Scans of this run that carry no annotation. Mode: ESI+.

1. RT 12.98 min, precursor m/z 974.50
M/Z	Height (%)
970.657	100
972.053	48
972.746	27
971.923	26
971.392	25
970.477	25
969.062	21
971.734	20
969.208	19
972.169	17
971.573	16
969.288	15
972.314	14
366.135	13
969.458	12
968.823	11
967.756	10
968.974	9
966.418	9
950.800	8
970.005	8
969.898	8
969.135	8
969.367	8
970.101	8
970.301	8

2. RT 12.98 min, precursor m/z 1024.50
M/Z	Height (%)
1006.592	100
1005.201	92
1005.384	81
1008.220	71
1006.904	58
1009.544	56
1003.811	52
1008.070	47
1009.697	44
1011.096	40
1008.385	40
1007.782	37
1006.794	36
1003.698	35
1012.445	33
1008.948	32
1005.553	31
1007.400	31
1005.987	29
1006.110	28
1004.982	27
1004.001	26
1007.525	24
1003.917	23
1005.837	23
1008.524	22
1007.215	22
1011.739	21
1007.946	21
1009.108	21
366.138	21
1006.270	21
1006.378	20
1014.403	18
1012.813	18
1010.180	17

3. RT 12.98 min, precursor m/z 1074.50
M/Z	Height (%)
1051.436	100
366.142	89
1053.255	75
1053.536	74
657.231	71
1050.920	70

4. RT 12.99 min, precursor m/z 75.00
M/Z	Height (%)
59.048	100
53.002	14
53.039	11
69.045	8
67.054	8
61.029	7
60.046	7
72.077	7
56.048	3
55.051	3
56.968	2

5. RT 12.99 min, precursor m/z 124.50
M/Z	Height (%)
118.085	100
59.048	50
72.079	36
58.065	29
99.043	28
55.053	26
69.070	26
53.038	25
121.027	24
73.063	22
65.037	21
122.092	20
93.069	19
108.079	18
120.088	14
61.028	14
59.072	14
77.033	12
91.052	12
84.959	11
81.031	11
100.073	11
114.088	11
107.083	10
51.022	9
122.058	7
70.067	7
89.060	6
87.072	6
86.056	6
55.019	6
121.099	5
116.074	5
119.094	5
111.069	5
79.053	5

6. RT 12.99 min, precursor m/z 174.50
M/Z	Height (%)
127.037	100
99.042	72
149.023	31
84.958	25
170.095	24
81.032	24
128.060	19
135.044	18
133.064	17
156.088	15
105.068	15
130.065	15
163.118	14
135.099	14
91.054	13
79.053	12
77.036	12
171.151	12
53.037	12
93.061	12
105.033	12
112.891	11
152.145	11
150.028	11
73.063	11
163.037	10
92.045	10
123.112	10
119.086	10
67.052	10
107.082	10
133.096	9
97.968	9
65.037	9
120.078	9
163.077	9

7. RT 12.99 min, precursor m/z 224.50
M/Z	Height (%)
127.038	100
99.041	67
205.158	51
149.024	32
163.075	30
183.104	18
159.068	16
220.180	16
95.085	15
175.147	14
105.031	14
109.100	14
128.042	14
217.111	13
81.032	13
53.038	12
193.156	12
219.172	11
107.083	11
177.053	11
59.046	10
55.053	9
211.170	9
81.070	9
141.002	9
130.073	9
165.056	9
221.181	8
177.127	8
203.140	8
121.065	8
135.115	8
67.053	8
208.165	7
199.108	7
129.071	7

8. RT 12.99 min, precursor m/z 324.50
M/Z	Height (%)
316.249	100
85.028	35
317.253	29
257.174	17
318.263	6
269.176	4
144.103	4
60.080	4
155.143	3
258.179	3
315.146	3
309.127	3
314.146	3
255.119	2
291.215	2
313.155	2

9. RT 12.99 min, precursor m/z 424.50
M/Z	Height (%)
414.302	100
207.032	92
419.169	90
410.274	66
412.298	63
409.194	60
415.227	59
295.103	54
405.224	51
221.085	50
385.212	44
401.182	44
293.193	42
405.283	41
416.202	39
401.296	38
112.893	38
410.178	37
229.136	37
296.097	36
414.189	36
411.124	35
413.333	35
281.051	35
375.180	34
171.138	33
133.086	32
277.025	32
341.245	32
411.201	32
408.164	32
403.170	31
403.213	31
413.169	30
369.148	30

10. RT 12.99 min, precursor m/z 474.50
M/Z	Height (%)
445.117	100
341.019	87
464.283	73
429.089	71
446.116	44
369.118	37
431.088	34
342.016	29
221.083	27
454.290	25
430.089	24
465.284	24
459.180	23
370.122	23
207.031	22
447.123	22
469.172	21
467.195	21
472.235	20
371.108	19
445.296	19
281.049	19
343.017	18
448.109	18
469.217	18
147.065	17
462.148	17
455.206	17
295.100	16
324.984	15
470.193	14
471.187	14
458.161	14
465.164	13
461.268	13
453.227	13

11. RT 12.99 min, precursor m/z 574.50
M/Z	Height (%)
568.246	100
299.141	58
569.253	55
285.124	43
287.139	21
300.147	12
570.260	11
564.316	11
565.235	10
557.267	10
550.297	9
559.264	9
551.307	9
561.264	9
560.241	9
490.216	8
282.112	8
286.130	8
555.301	8
553.259	7
571.252	7
550.226	7
557.329	6
456.199	6
508.222	6
536.207	6
534.182	6
567.323	5
347.235	5
567.245	5
509.221	5
301.151	5
540.253	5
572.303	5
491.208	4
277.220	4

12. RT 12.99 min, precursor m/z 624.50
M/Z	Height (%)
610.178	100
355.072	73
611.185	45
299.139	43
401.304	41
612.186	33
607.249	30
356.074	30
267.000	29
221.083	27
613.184	26
615.439	25
620.388	24
575.366	24
281.052	23
617.459	21
603.283	20
613.335	19
300.143	17
427.145	17
611.376	16
616.302	16
402.307	16
619.361	15
614.329	15
430.258	15
612.276	15
621.359	14
622.289	14
601.285	14
429.162	14
618.495	14
437.331	13
325.109	13

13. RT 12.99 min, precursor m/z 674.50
M/Z	Height (%)
651.313	100
299.138	97
429.162	77
668.350	68
529.199	64
629.226	63
464.281	62
647.241	58
671.215	57
667.328	54
665.245	53
657.260	52
653.388	51
654.384	50
663.325	48
669.329	46
482.290	46
661.394	44
430.163	44
511.190	42
653.294	42
672.187	41
666.251	40
652.300	39
664.205	39
660.159	35
315.100	34
670.228	34
429.089	34
630.232	32
655.230	32
662.172	31
366.142	31
658.231	30
204.084	29
333.147	29

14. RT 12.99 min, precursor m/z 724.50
M/Z	Height (%)
721.213	100
120.079	87
719.220	67
159.090	65
703.220	56
86.095	52
129.101	51
702.384	45
515.099	40
707.374	39
70.064	36
711.311	34
715.329	33
710.168	33
136.073	33
517.118	32
714.292	32
708.372	32
704.013	32
217.083	32
719.392	28
717.343	28
720.293	28
704.388	28
499.102	26
712.322	26
705.244	26
706.262	26
695.384	26
585.335	25
722.222	25

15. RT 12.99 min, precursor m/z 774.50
M/Z	Height (%)
763.381	100
159.090	85
120.079	81
129.100	67
86.095	64
762.890	57
70.063	50
750.396	45
767.405	45
758.232	41
767.939	34
719.376	29
765.381	29
742.416	28
217.079	28
245.079	28
130.060	27
764.112	27
762.068	26
719.867	26
683.377	25

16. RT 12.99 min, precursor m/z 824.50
M/Z	Height (%)
120.079	100
159.091	96
129.102	88
86.095	69
762.898	66
803.278	55
806.777	53
805.417	50
70.063	46
763.401	43
805.657	42
806.426	39
805.116	38
763.912	36
810.435	36
804.308	35
804.451	34
684.368	34
807.964	34
806.216	33
674.858	33
783.436	33
217.082	32
802.234	31
719.881	30

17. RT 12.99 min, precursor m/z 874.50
M/Z	Height (%)
853.083	100
854.321	69
858.083	40
120.080	32
855.618	30
159.091	29
856.784	27
854.958	25
129.101	25
855.430	23
854.442	22
851.806	22
856.324	21
852.487	21
854.798	20
859.116	19
864.489	19
855.707	19
86.096	18
859.458	18
857.446	17
856.463	17
855.233	17
856.066	17
867.456	16

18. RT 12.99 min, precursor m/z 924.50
M/Z	Height (%)
908.063	100
909.386	63
909.226	46
908.849	40
909.525	37
910.483	34
912.096	31
912.508	29
910.825	28
910.747	25
906.714	25
911.300	24
906.588	24
907.912	24
911.864	24
908.185	23
910.049	23
910.245	23
909.836	22
129.101	22
906.800	21
916.018	21
914.652	21
915.212	20
908.975	20
914.531	19
864.242	19
913.179	19
909.651	19
908.521	17

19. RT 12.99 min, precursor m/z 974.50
M/Z	Height (%)
970.629	100
972.044	79
971.416	36
971.871	33
970.454	29
969.169	26
969.273	25
972.223	22
969.906	18
971.006	17
970.820	17
972.823	16
366.134	15
964.743	14
969.435	14
972.537	13
969.049	13
972.741	12
657.222	12
968.902	11
204.085	11
972.909	10
969.553	10
965.969	10
972.317	10
968.517	10
967.739	10
953.277	10
971.642	10
970.075	10
966.190	9
971.303	9
971.537	9
120.079	9

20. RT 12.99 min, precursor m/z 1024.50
M/Z	Height (%)
1006.705	100
1005.331	82
1005.177	63
1003.768	59
1009.625	55
1008.256	45
1008.024	42
1008.181	42
1007.837	39
1011.156	36
1006.148	34
1003.964	33
1006.562	33
1004.585	33
1006.865	32
1005.061	31
1007.565	29
1007.242	29
1012.549	28
1006.968	27
1008.378	27
1010.549	26
1005.505	25
1008.987	24
1003.632	24
1008.697	22
366.138	22
1010.004	21
1012.228	21
1011.727	19
1010.301	19

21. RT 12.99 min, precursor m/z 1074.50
M/Z	Height (%)
657.232	100
1057.594	90
366.139	88
1068.629	78
1064.711	75
1053.063	67

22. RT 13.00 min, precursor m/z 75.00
M/Z	Height (%)
59.050	100
53.002	15
53.040	12
61.038	10
68.051	8
60.048	7
60.080	5
72.085	5
55.056	4
67.056	3
70.064	2
69.044	2

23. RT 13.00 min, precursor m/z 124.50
M/Z	Height (%)
118.085	100
58.064	50
59.049	46
109.010	34
65.037	30
73.063	29
114.088	28
72.079	26
59.070	25
61.027	22
122.096	21
51.022	20
55.054	20
77.037	18
121.023	18
81.035	15
80.046	14
115.054	14
99.042	14
79.055	13
106.064	13
53.039	13
55.018	12
107.075	11
91.054	9
69.068	9
60.045	8
85.062	8
84.956	8
83.051	8
70.064	7
101.065	6
92.050	6
121.034	6
84.074	6
78.044	6

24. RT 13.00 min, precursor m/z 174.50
M/Z	Height (%)
127.038	100
99.044	88
149.022	29
81.033	26
135.043	25
119.087	20
57.070	20
73.064	16
105.032	15
77.036	15
84.958	14
53.037	14
130.063	14
171.147	13
97.968	13
163.078	13
170.097	13
81.070	12
128.062	12
133.065	12
107.081	12
91.055	11
135.098	11
85.062	11
105.067	11
132.057	10
89.057	10
165.077	10
158.155	10
59.049	10
141.061	10
79.053	9
112.895	9
93.064	9
121.099	9
163.115	9

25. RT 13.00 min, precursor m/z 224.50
M/Z	Height (%)
127.038	100
99.043	88
205.158	63
149.024	55
163.076	47
159.065	26
220.185	25
219.175	23
183.101	21
211.173	20
95.083	19
81.031	19
105.032	18
206.160	15
207.161	15
199.123	14
175.148	14
55.053	14
217.113	14
129.070	13
141.001	13
93.070	13
53.038	12
57.069	12
177.130	12
155.081	12
193.159	12
206.120	12
150.025	11
175.114	11
77.037	11
194.103	11
81.068	11
119.086	10
165.052	10
195.134	10

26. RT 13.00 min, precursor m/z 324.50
M/Z	Height (%)
316.250	100
85.029	36
317.254	29
257.176	15
318.256	4
155.143	4
144.101	3
86.035	3
60.082	3
316.153	3
314.154	2
112.898	2
315.150	2

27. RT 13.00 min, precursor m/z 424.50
M/Z	Height (%)
414.308	100
412.294	93
409.181	71
393.233	53
415.225	50
185.114	49
341.021	47
405.239	47
252.179	47
277.026	46
112.896	44
411.096	43
415.194	43
207.034	43
412.194	41
401.303	40
277.223	39
385.157	38
417.246	37
296.113	37
281.049	36
350.241	36
149.024	35
295.108	35
221.081	35
416.303	35
395.406	34
133.087	33
418.269	33
413.231	32
402.183	32
311.202	32

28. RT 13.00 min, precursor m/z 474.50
M/Z	Height (%)
341.021	100
445.120	98
429.086	89
464.286	83
446.119	59
369.121	48
465.283	48
342.018	45
430.085	38
221.084	35
147.064	31
207.034	29
471.229	27
295.100	26
343.021	26
443.136	25
453.225	25
447.119	24
462.288	22
454.300	22
470.225	21
302.149	20
264.761	20
229.149	19
371.119	19
393.245	19
454.259	17
281.051	17
471.132	17
467.216	17
313.214	16
467.293	16
455.433	16
451.208	15
443.269	15
444.140	15

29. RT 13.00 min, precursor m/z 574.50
M/Z	Height (%)
568.242	100
299.139	70
569.245	63
285.121	57
287.139	30
300.140	22
570.245	21
567.260	19
286.132	17
560.243	17
551.280	16
550.237	14
301.151	12
491.221	12
561.266	10
568.388	10
559.285	10
551.505	10
553.303	9
553.244	9
555.269	8
550.290	8
282.115	8
525.263	8
561.473	8
508.217	8
566.285	7
563.343	7
563.484	7
557.272	7
571.252	7
561.324	7
492.192	7
557.111	6
556.274	6

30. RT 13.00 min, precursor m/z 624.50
M/Z	Height (%)
610.184	100
355.070	90
611.178	78
612.187	59
299.140	46
620.286	40
401.302	38
221.082	28
609.363	28
619.354	25
613.177	24
617.276	23
615.424	22
356.071	21
604.362	21
621.378	20
267.001	20
614.178	20
615.292	20
300.145	20
605.259	20
619.487	18
601.296	18
613.303	17
400.982	17
357.068	16
603.302	15
618.262	15
601.163	14
620.401	14

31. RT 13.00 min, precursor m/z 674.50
M/Z	Height (%)
653.380	100
651.291	97
657.232	96
429.163	68
629.232	64
667.323	59
529.200	56
664.205	53
464.279	52
665.250	47
299.132	45
429.089	45
655.357	37
659.284	36
647.227	36
663.259	34
652.316	31
341.015	30
658.235	30
655.206	30
511.189	29
669.338	28
672.340	27
668.338	27
668.381	25
666.395	24
654.382	24
530.210	22
366.137	22
430.173	21
587.209	21
315.099	21
355.068	21
660.412	20
500.307	20
656.441	20

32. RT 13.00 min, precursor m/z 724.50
M/Z	Height (%)
721.219	100
719.228	76
159.092	51
120.081	48
720.224	45
129.104	45
703.196	43
722.213	37
718.364	35
703.323	34
86.097	34
217.083	33
717.377	32
704.210	30
70.065	29
515.107	28
720.382	27
517.116	25
704.368	24
669.347	23
678.885	23
233.128	22
715.382	21
721.444	20
699.383	20

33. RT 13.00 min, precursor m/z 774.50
M/Z	Height (%)
159.093	100
120.082	99
129.103	68
86.097	59
763.398	54
759.360	51
70.066	49
764.414	45
763.902	45
684.374	43
772.399	40
762.899	40
627.333	38
761.366	38
759.238	38
764.706	36
130.062	34
699.360	34
763.451	33
762.436	33
753.309	32
217.082	32
767.478	31
760.393	30
753.900	29
514.250	28
741.438	28
249.130	27
758.365	27

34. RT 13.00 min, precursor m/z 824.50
M/Z	Height (%)
804.409	100
120.082	90
159.093	80
763.400	66
806.783	63
129.104	63
86.097	60
805.482	60
762.908	52
70.066	40
805.614	37
684.362	36
805.744	36
805.344	35
803.262	34
130.065	33
811.171	33
805.114	33
816.419	33
807.683	33
807.464	31
809.426	31
719.391	30
822.093	29
245.079	28
822.455	28

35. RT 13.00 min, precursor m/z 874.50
M/Z	Height (%)
854.412	100
853.132	45
855.631	43
853.062	43
120.081	40
858.086	40
853.718	40
129.102	38
159.092	38
86.097	37
855.372	35
855.167	34
853.458	31
869.456	31
852.976	30
854.234	29
857.016	26
872.481	25
852.495	25
855.488	24
864.480	24
851.963	24
851.694	23
851.859	23
763.395	23
859.266	22
853.924	22
855.030	21
863.761	21
846.451	21
863.988	21
762.899	21
856.374	21
865.065	21

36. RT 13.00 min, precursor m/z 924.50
M/Z	Height (%)
909.386	100
908.039	66
910.785	47
910.583	45
908.154	36
909.529	32
911.504	31
913.436	29
906.627	26
908.792	25
906.881	22
910.330	21
912.509	21
912.129	20
911.989	19
129.103	18
120.081	18
906.776	16
911.851	16
909.185	16
908.337	16
909.986	16
159.091	16
910.121	14
907.838	14
914.538	14

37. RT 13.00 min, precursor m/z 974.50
M/Z	Height (%)
970.689	100
972.137	74
971.881	71
972.012	55
970.500	55
969.243	51
969.412	46
969.013	37
972.537	33
970.166	30
970.353	30
971.552	29
969.114	27
657.232	22
972.923	21
366.143	21
972.331	19
970.886	18
971.710	17
204.089	17
971.235	16
972.717	16
968.132	16
120.079	16
971.434	15
968.658	14
971.336	14
965.501	14
967.611	14
963.356	14

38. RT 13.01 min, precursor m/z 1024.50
M/Z	Height (%)
1005.289	100
1008.172	90
1009.717	68
1006.815	68
1006.677	63
1003.819	42
1004.712	34
1005.826	31
1005.058	31
1003.672	29
1003.554	28
1008.580	26
1006.064	26
1006.514	24
1010.024	24
1009.502	22
1007.613	21
1008.024	21
1011.101	20
1004.489	18
1008.918	18
1005.542	18
1008.428	18
1010.719	18
1011.840	17
1007.039	17
1007.411	17
1005.942	17
657.237	17
1012.911	16
1007.499	16
1011.223	15
1007.751	15
1009.380	15

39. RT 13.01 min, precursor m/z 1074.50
M/Z	Height (%)
366.140	100
657.231	81
1051.585	79
204.088	71
1054.489	70
1051.078	67
1051.343	61

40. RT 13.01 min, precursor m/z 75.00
M/Z	Height (%)
59.050	100
69.044	16
53.002	16
60.080	14
53.038	10
60.051	8
58.873	5
51.024	4
72.083	4
61.029	4
61.041	4
56.050	3
70.064	3
72.042	3

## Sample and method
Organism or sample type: Homo sapiens
Instrument: TripleTOF 5600+
Method: SWATH positive mode
Clinical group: NASH with hepatocellular carcinoma
Material: serum
Study: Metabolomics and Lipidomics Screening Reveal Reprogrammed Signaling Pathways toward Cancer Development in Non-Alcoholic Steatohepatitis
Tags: NASH, HCC, Cancer, Metabolomics
